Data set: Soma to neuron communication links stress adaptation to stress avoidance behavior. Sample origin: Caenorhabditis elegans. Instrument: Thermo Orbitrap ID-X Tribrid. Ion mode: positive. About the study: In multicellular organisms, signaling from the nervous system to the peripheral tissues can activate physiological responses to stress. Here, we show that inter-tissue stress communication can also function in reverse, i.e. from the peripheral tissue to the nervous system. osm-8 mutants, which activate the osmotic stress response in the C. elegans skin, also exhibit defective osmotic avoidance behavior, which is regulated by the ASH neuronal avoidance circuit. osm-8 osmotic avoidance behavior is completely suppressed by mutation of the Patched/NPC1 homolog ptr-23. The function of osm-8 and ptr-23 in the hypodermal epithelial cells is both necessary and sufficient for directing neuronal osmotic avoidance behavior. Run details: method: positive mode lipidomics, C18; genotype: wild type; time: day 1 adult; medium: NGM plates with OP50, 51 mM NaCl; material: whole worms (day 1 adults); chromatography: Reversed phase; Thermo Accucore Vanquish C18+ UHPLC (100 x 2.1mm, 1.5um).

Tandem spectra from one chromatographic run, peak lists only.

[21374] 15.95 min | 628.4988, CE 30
74.060; 2 | 83.085; 3 | 89.060; 3 | 90.055; 4 | 95.086; 2 | 97.101; 3 | 109.101; 3 | 121.101; 3 | 133.086; 5 | 236.237; 4 | 238.254; 7 | 250.253; 42 | 251.235; 14 | 254.249; 6 | 256.263; 4 | 268.263; 92 | 286.273; 39 | 304.281; 3 | 342.337; 8 | 355.720; 2 | 394.381; 2 | 562.561; 3 | 574.554; 6 | 582.599; 2 | 592.568; 28 | 610.577; 100 | 610.706; 4

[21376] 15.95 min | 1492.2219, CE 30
184.073; 100 | 185.077; 17 | 193.068; 4 | 393.977; 4 | 605.551; 51 | 606.556; 9

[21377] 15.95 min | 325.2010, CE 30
95.305; 100 | 130.297; 82 | 148.998; 73

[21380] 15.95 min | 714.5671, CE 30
83.681; 43 | 87.615; 44 | 113.060; 100 | 113.959; 45

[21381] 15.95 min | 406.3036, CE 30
51.897; 57 | 283.986; 61 | 347.000; 62 | 397.302; 100

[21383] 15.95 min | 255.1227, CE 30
67.703; 100 | 113.902; 84 | 139.498; 80 | 171.418; 90

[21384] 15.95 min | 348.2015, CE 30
63.499; 93 | 67.072; 89 | 79.777; 97 | 267.537; 85 | 336.827; 100

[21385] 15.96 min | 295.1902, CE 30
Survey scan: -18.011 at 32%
68.684; 81 | 142.219; 99 | 216.005; 92 | 246.908; 98 | 264.466; 100

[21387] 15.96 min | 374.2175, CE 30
69.533; 95 | 100.948; 100 | 121.250; 91 | 137.276; 87

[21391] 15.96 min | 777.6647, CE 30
86.096; 3 | 125.000; 2 | 146.982; 1 | 184.073; 100 | 185.077; 23 | 186.077; 14 | 187.081; 2

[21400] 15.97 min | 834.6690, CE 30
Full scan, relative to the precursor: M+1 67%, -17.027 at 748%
108.741; 9 | 184.073; 100 | 289.601; 8 | 422.994; 9 | 613.743; 9

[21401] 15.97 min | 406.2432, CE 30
58.051; 67 | 149.829; 68 | 248.099; 62 | 297.843; 60 | 397.297; 100 | 397.797; 100

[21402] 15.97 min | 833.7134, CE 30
159.029; 8 | 184.073; 100 | 185.077; 16 | 232.912; 8 | 269.869; 8 | 590.877; 8 | 605.544; 12

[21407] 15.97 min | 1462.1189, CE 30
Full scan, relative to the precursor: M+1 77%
184.074; 87 | 207.298; 50 | 605.546; 100 | 606.554; 61

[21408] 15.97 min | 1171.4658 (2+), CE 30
184.073; 100 | 239.597; 6 | 600.552; 5 | 612.573; 19 | 613.574; 8 | 736.561; 31 | 737.569; 12 | 785.638; 6 | 795.640; 27 | 796.646; 13 | 1650.532; 6 | 2223.397; 6

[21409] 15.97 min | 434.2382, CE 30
103.973; 93 | 129.900; 100 | 129.942; 100 | 140.994; 99

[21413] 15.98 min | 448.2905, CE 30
88.112; 100 | 126.100; 59 | 199.021; 59 | 202.848; 55 | 296.341; 57

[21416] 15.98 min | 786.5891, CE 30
86.096; 2 | 104.107; 1 | 124.999; 1 | 184.073; 100

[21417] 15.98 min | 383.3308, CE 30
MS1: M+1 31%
50.221; 19 | 53.441; 19 | 54.906; 18 | 71.391; 19 | 81.707; 19 | 168.511; 19 | 218.260; 20 | 383.331; 100

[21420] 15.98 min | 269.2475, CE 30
67.461; 72 | 84.638; 63 | 96.778; 63 | 121.657; 59 | 123.080; 100

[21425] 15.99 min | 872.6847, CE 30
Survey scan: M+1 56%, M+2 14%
184.052; 4 | 184.073; 100 | 185.078; 3 | 219.260; 2 | 281.108; 2 | 297.959; 2 | 504.297; 2 | 529.313; 2 | 616.653; 2 | 646.282; 2 | 701.101; 2 | 814.631; 8

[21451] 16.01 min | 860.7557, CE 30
97.172; 7 | 139.698; 7 | 184.073; 100 | 319.143; 7

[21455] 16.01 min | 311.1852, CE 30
51.057; 87 | 83.869; 81 | 112.989; 81 | 154.979; 90 | 155.177; 100

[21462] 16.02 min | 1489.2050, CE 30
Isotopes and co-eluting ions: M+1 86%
184.074; 100 | 324.174; 5 | 1093.877; 6 | 1313.381; 7

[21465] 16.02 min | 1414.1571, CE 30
215.248; 45 | 455.638; 42 | 612.571; 100 | 926.776; 49

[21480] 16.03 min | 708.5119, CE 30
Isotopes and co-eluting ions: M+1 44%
372.051; 8 | 439.206; 15 | 495.266; 90 | 551.329; 100 | 552.335; 13 | 607.390; 80 | 663.452; 32

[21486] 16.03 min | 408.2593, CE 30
50.504; 83 | 85.715; 85 | 93.684; 89 | 95.469; 92 | 110.790; 91 | 180.236; 92 | 232.576; 100

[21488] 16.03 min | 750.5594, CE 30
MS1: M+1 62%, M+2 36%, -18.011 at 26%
88.112; 100 | 143.965; 3 | 290.836; 3 | 413.201; 4

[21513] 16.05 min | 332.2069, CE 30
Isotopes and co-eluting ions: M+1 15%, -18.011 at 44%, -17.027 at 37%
136.167; 70 | 149.839; 83 | 169.085; 100 | 189.236; 68 | 209.020; 75

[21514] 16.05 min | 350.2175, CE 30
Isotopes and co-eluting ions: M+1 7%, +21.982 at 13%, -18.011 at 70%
62.007; 100 | 83.020; 86 | 114.872; 91 | 136.057; 97 | 205.261; 83 | 253.826; 95
